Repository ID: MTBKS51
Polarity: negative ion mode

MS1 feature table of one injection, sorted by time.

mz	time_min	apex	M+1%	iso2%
926.246	17.08	1.5e1	-	-
1066.786	17.09	4.5e1	-	-
911.700	17.09	3.1e1	-	-
541.406	17.09	1.9e1	-	-
1089.791	17.09	1.8e1	-	-
164.837	17.10	3.3e1	-	-
1059.729	17.10	1.9e1	-	-
761.636	17.10	1.9e1	-	-
1093.813	17.11	3.7e1	-	-
713.174	17.11	3.0e1	-	-
849.639	17.11	1.9e1	-	-
841.634	17.11	1.7e1	-	-
921.673	17.12	3.8e1	-	-
453.334	17.12	3.7e1	-	-
957.724	17.12	2.9e1	-	-
777.578	17.12	2.7e1	-	-
1107.821	17.12	2.3e1	-	-
726.554	17.12	2.0e1	-	-
1133.806	17.12	3.9e1	-	-
1021.733	17.12	3.2e1	-	-
1099.790	17.12	1.7e1	-	-
577.447	17.13	3.5e1	-	-
924.684	17.13	3.2e1	-	-
628.477	17.13	2.2e1	-	-
489.391	17.13	1.6e1	-	-
914.690	17.14	4.7e1	-	-
795.607	17.14	3.6e1	-	-
649.241	17.14	2.7e1	-	-
933.664	17.14	2.7e1	-	-
785.596	17.14	2.5e1	-	-
845.617	17.15	5.4e1	-	-
847.618	17.15	4.5e1	-	-
978.701	17.15	4.1e1	-	-
883.668	17.15	3.9e1	-	-
940.729	17.15	2.6e1	-	-
951.717	17.15	2.1e1	-	-
1169.805	17.15	2.0e1	-	-
264.164	17.15	1.4e1	-	-
485.285	17.16	5.0e1	-	-
1020.744	17.16	2.9e1	-	-
132.869	17.17	4.9e1	-	-
349.237	17.17	3.3e1	-	-
585.381	17.17	3.0e1	-	-
468.324	17.17	2.9e1	-	-
955.725	17.17	2.4e1	-	-
1081.788	17.17	2.1e1	-	-
945.732	17.18	4.5e1	-	-
933.675	17.18	3.5e1	-	-
1034.756	17.18	3.0e1	-	-
912.690	17.18	3.0e1	-	-
137.889	17.18	2.6e1	-	-
771.599	17.18	2.0e1	-	-
120.897	17.18	1.7e1	-	-
847.638	17.19	5.4e1	-	-
1133.824	17.19	3.7e1	-	-
1180.865	17.19	3.6e1	-	-
686.515	17.19	3.2e1	-	-
830.607	17.19	2.9e1	-	-
132.899	17.19	2.8e1	-	-
1147.803	17.19	2.6e1	-	-
801.595	17.19	2.2e1	-	-
1179.836	17.20	5.4e1	-	-
1005.748	17.20	4.7e1	-	-
714.509	17.20	4.2e1	-	-
1080.792	17.20	3.4e1	-	-
735.553	17.21	3.8e1	-	-
926.697	17.21	3.4e1	-	-
1023.752	17.21	2.4e1	-	-
807.617	17.21	2.4e1	-	-
995.766	17.21	2.2e1	-	-
741.503	17.22	3.4e1	-	-
1134.825	17.22	2.6e1	-	-
1106.830	17.22	2.6e1	-	-
925.233	17.22	2.2e1	-	-
1151.810	17.22	2.1e1	-	-
682.516	17.23	3.4e1	-	-
1009.729	17.23	2.7e1	-	-
701.514	17.23	5.1e1	-	-
1122.824	17.23	4.9e1	-	-
874.682	17.23	4.3e1	-	-
1181.831	17.23	2.5e1	-	-
695.535	17.23	2.3e1	-	-
959.725	17.23	2.1e1	-	-
178.846	17.23	1.6e1	-	-
783.624	17.23	1.5e1	-	-
993.740	17.24	4.4e1	-	-
957.715	17.24	4.0e1	-	-
1080.777	17.24	3.8e1	-	-
898.683	17.24	3.6e1	-	-
896.687	17.24	2.5e1	-	-
395.255	17.24	2.3e1	-	-
877.663	17.24	2.0e1	-	-
1197.828	17.24	1.6e1	-	-
437.336	17.25	5.1e1	-	-
1180.844	17.25	4.8e1	-	-
883.654	17.25	3.3e1	-	-
1047.771	17.25	2.8e1	-	-
951.676	17.25	1.9e1	-	-
869.623	17.25	1.5e1	-	-
904.668	17.26	4.9e1	-	-
613.438	17.26	3.5e1	-	-
928.671	17.26	2.7e1	-	-
1155.807	17.26	1.5e1	-	-
349.246	17.27	3.1e1	-	-
795.597	17.28	5.1e1	-	-
897.672	17.28	5.1e1	-	-
993.757	17.28	3.7e1	-	-
1021.747	17.28	3.4e1	-	-
1066.772	17.28	2.8e1	-	-
805.605	17.28	4.5e1	-	-
1093.797	17.28	3.9e1	-	-
1089.760	17.28	2.2e1	-	-
934.667	17.28	2.1e1	-	-
883.665	17.29	3.0e1	-	-
679.538	17.29	2.3e1	-	-
890.676	17.30	4.4e1	-	-
911.685	17.30	3.6e1	-	-
1103.822	17.30	2.5e1	-	-
713.179	17.30	2.5e1	-	-
1111.774	17.30	1.7e1	-	-
1007.738	17.31	5.0e1	-	-
1091.811	17.31	4.7e1	-	-
773.610	17.31	3.9e1	-	-
496.333	17.31	3.5e1	-	-
743.526	17.31	2.5e1	-	-
1045.719	17.31	2.4e1	-	-
1169.789	17.31	2.2e1	-	-
1033.753	17.32	4.5e1	-	-
833.629	17.32	3.3e1	-	-
807.628	17.32	2.9e1	-	-
293.175	17.32	2.0e1	-	-
137.891	17.33	2.6e1	-	-
1136.810	17.33	2.3e1	-	-
898.690	17.34	4.4e1	-	-
875.666	17.34	3.5e1	-	-
1091.791	17.34	4.6e1	-	-
921.674	17.34	3.5e1	-	-
577.446	17.34	3.4e1	-	-
236.822	17.34	2.5e1	-	-
1441.022	17.35	5.4e1	-	-
781.612	17.35	4.8e1	-	-
681.519	17.35	4.6e1	-	-
859.628	17.36	5.2e1	-	-
713.179	17.36	2.5e1	-	-
178.841	17.36	1.8e1	-	-
860.627	17.37	4.6e1	-	-
1075.773	17.37	3.0e1	-	-
960.680	17.37	2.3e1	-	-
914.676	17.38	4.6e1	-	-
101.930	17.38	4.2e1	-	-
1081.795	17.38	2.5e1	-	-
712.502	17.38	2.4e1	-	-
804.599	17.38	2.3e1	-	-
249.150	17.38	1.8e1	-	-
113.926	17.39	4.7e1	-	-
927.701	17.39	4.2e1	-	-
957.689	17.39	3.9e1	-	-
1092.808	17.39	3.3e1	-	-
891.674	17.39	3.2e1	-	-
1020.752	17.39	3.0e1	-	-
1106.805	17.39	3.0e1	-	-
924.686	17.39	2.9e1	-	-
877.640	17.39	1.6e1	-	-
859.617	17.39	5.3e1	-	-
797.600	17.39	4.7e1	-	-
118.900	17.39	4.1e1	-	-
1021.748	17.39	3.8e1	-	-
883.658	17.39	3.3e1	-	-
735.520	17.39	3.1e1	-	-
1105.816	17.39	3.1e1	-	-
1087.764	17.39	2.6e1	-	-
753.537	17.39	2.6e1	-	-
1137.849	17.39	2.5e1	-	-
782.601	17.40	4.1e1	-	-
714.505	17.40	4.1e1	-	-
693.543	17.40	2.5e1	-	-
810.634	17.40	2.1e1	-	-
973.657	17.40	2.1e1	-	-
890.684	17.41	4.5e1	-	-
781.615	17.41	4.3e1	-	-
574.444	17.41	3.4e1	-	-
791.597	17.41	3.0e1	-	-
1047.774	17.41	2.6e1	-	-
935.709	17.41	1.9e1	-	-
1031.738	17.41	1.8e1	-	-
1039.699	17.41	1.5e1	-	-
1091.799	17.42	4.8e1	-	-
672.502	17.42	2.2e1	-	-
1067.743	17.42	2.1e1	-	-
120.897	17.42	1.8e1	-	-
926.224	17.42	1.7e1	-	-
611.456	17.42	1.5e1	-	-
164.837	17.43	4.1e1	-	-
1442.030	17.43	2.5e1	-	-
1007.727	17.44	5.1e1	-	-
667.515	17.44	4.6e1	-	-
695.541	17.44	4.3e1	-	-
1094.815	17.44	3.2e1	-	-
137.896	17.44	2.3e1	-	-
881.640	17.44	1.8e1	-	-
